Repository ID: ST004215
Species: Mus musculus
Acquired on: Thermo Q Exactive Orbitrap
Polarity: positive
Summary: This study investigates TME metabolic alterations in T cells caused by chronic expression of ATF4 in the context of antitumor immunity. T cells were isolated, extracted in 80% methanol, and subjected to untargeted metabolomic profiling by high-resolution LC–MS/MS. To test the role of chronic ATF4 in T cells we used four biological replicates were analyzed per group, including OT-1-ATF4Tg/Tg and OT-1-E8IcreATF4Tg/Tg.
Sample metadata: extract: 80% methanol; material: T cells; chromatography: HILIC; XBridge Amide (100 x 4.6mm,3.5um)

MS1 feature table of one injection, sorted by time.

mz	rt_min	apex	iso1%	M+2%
417.1885	3.50	6.8e4	-	-
682.5584	3.50	6.7e4	-	-
111.0553	3.50	4.7e4	-	-
128.1070	3.50	4.7e4	-	-
146.0188	3.52	6.8e4	-	-
288.2894	3.55	3.6e5	-	-
434.7794	3.55	3.4e5	-	-
132.1211	3.55	1.1e5	-	-
132.0848	3.55	1.0e5	-	-
132.1137	3.55	8.1e4	-	-
293.2322	3.55	5.9e4	-	-
468.1909	3.58	6.2e5	17	-
474.2331	3.58	5.0e5	-	-
856.5832	3.58	4.0e5	-	-
854.5664	3.58	2.0e5	-	-
664.4904	3.58	1.9e5	36	-
451.1640	3.58	1.7e5	-	-
297.2423	3.58	1.2e5	-	-
693.5235	3.58	1.0e5	-	-
154.0862	3.58	8.1e4	-	-
323.1618	3.58	6.8e4	-	-
202.9693	3.58	6.7e4	-	-
156.1019	3.58	6.7e4	-	-
113.0710	3.58	5.9e4	-	-
123.0846	3.58	4.2e4	-	-
818.6040	3.61	5.2e5	-	-
858.5981	3.61	5.1e5	49	-
820.6190	3.61	4.7e5	53	-
830.5684	3.61	4.5e5	-	-
860.6134	3.61	3.7e5	49	-
302.2323	3.61	2.0e5	-	-
648.6277	3.61	1.9e5	-	-
666.5056	3.61	1.5e5	-	-
118.0908	3.61	1.1e5	-	-
218.9432	3.61	1.1e5	-	-
332.2793	3.61	9.7e4	-	-
145.1336	3.61	7.5e4	-	-
160.1162	3.61	6.9e4	-	-
496.5452	3.61	6.6e4	-	-
102.0550	3.61	5.9e4	-	-
764.5548	3.61	5.1e4	-	-
766.5724	3.64	5.7e5	54	-
804.5525	3.64	5.5e5	-	-
265.1434	3.64	4.7e5	-	-
822.6342	3.64	4.3e5	-	-
864.6453	3.64	3.0e5	48	-
89.8419	3.64	2.6e5	-	-
862.6295	3.64	2.4e5	-	-
193.1437	3.64	1.3e5	-	-
398.4354	3.64	1.2e5	-	-
784.6598	3.64	1.2e5	-	-
566.5866	3.64	9.5e4	-	-
141.1023	3.64	7.7e4	-	-
112.0506	3.64	4.6e4	-	-
776.5561	3.66	4.1e5	44	-
824.5554	3.66	3.3e5	-	-
84.5065	3.66	3.2e5	-	-
742.5730	3.66	2.7e5	-	-
798.5970	3.66	2.4e5	-	-
389.2548	3.66	2.1e5	-	-
824.6498	3.66	1.8e5	-	-
86.9499	3.66	1.8e5	-	-
128.0819	3.66	9.2e4	-	-
87.5106	3.69	5.5e5	-	-
754.5355	3.69	4.9e5	34	-
221.1497	3.69	3.5e5	-	-
87.5091	3.69	2.9e5	-	-
95.0240	3.69	1.1e5	-	-
84.6185	3.72	7.6e5	-	-
750.5407	3.72	7.5e5	61	-
87.3976	3.72	6.8e5	-	-
84.2831	3.72	6.2e5	-	-
732.5820	3.72	6.1e5	-	-
798.5390	3.72	5.6e5	-	-
84.3961	3.72	4.7e5	-	-
800.6146	3.72	4.6e5	49	-
770.5090	3.72	4.1e5	-	-
792.5517	3.72	3.8e5	63	-
716.5579	3.72	3.7e5	47	-
764.5219	3.72	3.2e5	-	-
84.7315	3.72	2.9e5	-	-
790.5373	3.72	2.7e5	-	-
796.5242	3.72	2.5e5	-	-
83.0667	3.72	2.4e5	-	-
79.8406	3.72	2.3e5	-	-
771.5705	3.72	1.8e5	-	-
728.5208	3.72	1.4e5	-	-
65.8135	3.72	1.1e5	-	-
82.9514	3.72	1.0e5	-	-
156.1384	3.75	8.0e5	-	-
81.5054	3.75	7.8e5	-	-
766.5359	3.75	7.1e5	45	-
82.9552	3.75	5.4e5	-	-
690.5416	3.75	5.4e5	38	-
81.5040	3.75	3.9e5	-	-
272.1858	3.75	2.7e5	-	-
82.9540	3.75	2.6e5	-	-
190.1445	3.75	2.0e5	-	-
384.3837	3.75	1.7e5	-	-
81.1699	3.75	1.6e5	-	-
